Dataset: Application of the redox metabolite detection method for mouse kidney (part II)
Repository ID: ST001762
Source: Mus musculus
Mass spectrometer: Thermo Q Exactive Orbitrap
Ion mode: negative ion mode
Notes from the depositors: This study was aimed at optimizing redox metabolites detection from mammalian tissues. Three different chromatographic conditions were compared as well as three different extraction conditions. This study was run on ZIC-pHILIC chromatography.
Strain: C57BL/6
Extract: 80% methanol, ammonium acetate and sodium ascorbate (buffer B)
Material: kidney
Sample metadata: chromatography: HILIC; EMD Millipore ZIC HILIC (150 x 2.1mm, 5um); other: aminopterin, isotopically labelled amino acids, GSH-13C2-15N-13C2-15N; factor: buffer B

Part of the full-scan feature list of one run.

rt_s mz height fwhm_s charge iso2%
538 152.996 5.7e5 15 - -
538 181.027 5.0e5 16 - -
538 124.002 4.6e5 12 - -
538 442.125 4.5e5 10 1 -
538 513.199 4.5e5 13 - -
539 318.096 6.2e7 15 1 2
540 78.959 6.6e5 10 - -
540 638.215 5.3e5 10 - -
540 125.001 4.9e5 19 - -
541 316.117 4.7e5 17 - -
541 157.123 9.6e5 130 - -
543 603.159 1.6e6 11 1 -
543 125.018 8.2e5 20 - -
544 346.056 4.9e7 14 1 2
544 381.111 1.1e7 14 1 4
544 300.040 1.5e6 16 - -
544 114.020 7.4e6 20 1 -
544 124.003 7.1e5 10 - -
544 174.017 5.0e5 26 - -
544 134.047 4.6e5 16 - -
544 533.067 4.5e5 11 1 -
545 186.004 1.9e7 18 1 -
545 471.071 4.6e6 13 - -
545 506.125 6.9e5 12 1 -
545 363.040 5.0e5 13 1 -
547 125.007 9.6e5 20 - -
548 362.037 3.8e6 12 - -
548 472.074 6.2e5 13 - -
548 124.007 1.2e8 20 1 5
548 249.022 5.1e6 15 1 1
548 79.957 6.8e5 15 - -
551 251.018 4.7e5 14 - -
551 124.003 7.8e5 10 - -
551 124.004 5.9e5 7 - -
553 271.004 9.9e5 16 - -
556 145.062 1.0e7 16 1 -
556 662.104 7.9e6 13 1 6
556 540.053 3.8e6 13 1 4
556 787.121 9.3e5 12 1 11
556 127.051 4.9e5 12 - -
557 94.981 6.4e6 15 - -
560 188.056 2.5e6 12 1 -
560 249.055 7.7e5 13 - -
562 195.051 6.2e6 16 1 -
562 135.030 1.3e6 32 1 -
562 131.046 6.5e5 15 - -
563 335.065 5.4e5 13 1 -
566 431.092 2.1e6 13 - -
566 128.035 5.2e5 13 - -
567 324.094 8.0e5 16 - -
569 328.059 1.8e6 15 1 -
570 613.163 5.7e5 10 1 -
571 143.108 9.2e5 27 - -
572 306.077 6.2e7 14 1 4
572 152.535 2.8e6 15 2 -
572 635.145 6.0e5 10 1 10
572 272.089 4.9e5 13 1 -
573 91.022 7.3e5 31 - -
575 102.056 1.8e6 7 - -
578 225.099 7.0e5 10 1 -
578 321.130 5.3e5 14 - -
578 521.132 5.3e5 8 1 -
579 146.046 8.2e7 13 1 1
579 174.041 6.3e6 13 - -
579 128.035 5.6e6 12 1 -
579 168.028 1.6e6 16 1 -
579 315.081 1.3e6 10 1 -
579 110.985 1.1e6 15 - -
579 115.076 6.1e5 158 - -
581 152.060 5.5e5 13 - -
582 383.084 6.1e5 9 - -
582 74.025 1.2e6 13 - -
582 307.115 7.6e5 13 1 -
582 146.040 5.6e5 9 - -
584 96.970 8.9e5 6 - -
584 301.065 6.7e5 9 1 -
585 214.049 2.3e7 15 1 1
588 558.066 1.4e6 13 - -
588 115.004 8.1e5 9 - -
588 134.034 4.7e5 15 - -
591 132.030 5.4e7 15 1 -
591 244.059 4.2e6 12 1 2
591 96.970 2.7e6 10 - -
591 182.059 2.6e6 15 1 -
591 88.040 8.3e5 16 - -
591 78.959 5.4e5 7 - -
593 154.012 1.0e6 15 - -
593 129.019 9.2e5 25 - -
593 287.050 8.6e5 13 - -
593 137.041 6.8e5 15 - -
593 205.961 6.1e5 15 - -
593 114.020 4.6e5 16 - -
597 171.006 2.4e7 13 1 -
597 304.044 2.3e6 9 - -
597 229.012 1.6e6 13 1 -
597 146.046 1.5e6 8 - -
597 191.020 1.5e6 34 - -
597 116.929 1.1e6 9 - -
597 87.009 4.7e5 34 - -
597 134.047 4.5e5 23 - -
597 248.984 4.5e5 12 - -
598 343.021 1.6e6 8 1 -
598 270.932 1.2e6 8 - -
599 363.034 6.2e5 9 1 5
599 192.988 4.5e5 13 - -
600 426.023 6.1e6 14 1 -
602 117.019 1.1e7 15 1 1
602 194.906 1.7e6 20 - -
602 273.038 1.4e6 15 1 3
602 73.030 6.2e5 22 - -
602 90.971 4.9e5 227 - -
604 147.030 6.5e6 19 1 1
606 323.029 4.4e6 12 1 2
607 606.075 2.9e6 14 1 6
607 302.534 1.2e6 12 1 -
607 298.070 1.1e6 11 1 2
607 261.038 7.5e5 12 1 -
607 313.045 5.4e5 11 1 3
607 227.997 4.6e5 14 1 5
609 274.104 1.0e6 13 1 2
609 487.100 9.4e5 12 1 4
609 296.038 8.5e5 14 - -
609 203.067 5.9e5 13 - -
611 164.057 9.7e5 23 - -
611 168.991 9.0e5 15 - -
613 253.050 5.7e5 15 1 5
620 172.958 2.0e6 17 - -
622 100.986 8.1e5 96 - -
622 76.970 4.4e5 168 - -
623 347.040 4.3e6 12 1 2
626 193.035 1.6e6 17 1 -
626 239.017 8.6e5 13 - -
626 84.009 6.7e5 142 - -
628 105.019 8.3e6 9 - -
628 115.004 6.6e5 7 - -
630 229.012 8.0e5 20 1 -
631 78.959 1.1e6 9 - -
633 140.012 1.2e7 15 1 1
633 260.125 8.2e5 14 - -
633 206.031 8.1e5 13 1 -
635 177.004 1.9e6 15 1 -
635 237.989 1.7e6 11 1 2
635 115.004 1.0e6 13 1 -
637 96.970 1.5e7 20 - -
637 133.014 1.3e7 20 1 -
637 194.947 4.5e6 13 - -
637 176.936 2.3e6 15 - -
637 78.959 2.2e6 9 - -
637 259.022 1.7e6 13 1 -
637 254.913 8.9e5 14 - -
637 292.924 7.9e5 10 - -
637 357.000 4.5e5 12 1 1
640 346.056 8.5e5 4 1 -
640 318.096 8.4e5 7 - -
640 333.060 5.9e5 12 1 5
641 314.906 6.4e5 16 - -
644 136.033 1.4e6 9 - -
644 75.009 9.8e5 20 - -
644 216.928 6.3e5 26 - -
644 174.947 6.1e5 35 - -
644 629.137 6.1e5 10 1 7
645 393.012 5.3e5 18 1 -
646 435.120 1.4e6 12 1 5
646 288.120 6.2e5 13 1 -
648 121.030 5.5e5 129 - -
650 207.015 1.5e7 20 1 2
650 152.986 1.3e6 15 - -
650 255.075 5.7e5 13 - -
650 299.015 5.5e5 17 - -
652 135.030 4.9e7 20 1 1
652 179.056 1.8e7 17 1 1
652 423.023 6.0e6 11 1 5
652 395.064 1.8e6 13 1 4
652 422.027 1.7e6 10 - -
652 445.054 1.4e6 12 1 3
652 277.033 1.4e6 16 1 -
652 387.118 1.4e6 12 1 3
652 289.033 1.0e6 13 1 5
652 161.046 6.2e5 17 - -
655 394.068 4.9e5 13 - -
657 565.049 1.8e6 14 1 5
659 176.020 1.9e6 15 1 -
659 104.035 9.1e5 15 - -
659 157.123 8.4e5 177 - -
663 482.102 8.0e5 20 1 8
668 362.051 5.7e6 14 1 2
668 356.099 2.4e6 14 1 3
670 180.522 5.1e5 15 - -
672 143.108 8.0e5 11 - -
672 742.072 7.7e5 15 1 8
672 309.507 5.7e5 12 1 -
674 118.999 6.3e5 11 - -
676 259.022 8.4e5 14 1 2
678 425.081 4.6e6 12 1 9
678 184.986 7.5e5 24 - -
680 275.088 3.7e6 12 1 2
685 241.060 7.4e6 17 1 1
685 263.041 7.0e5 17 1 -
685 91.022 6.1e5 24 - -
685 168.981 5.2e5 17 - -
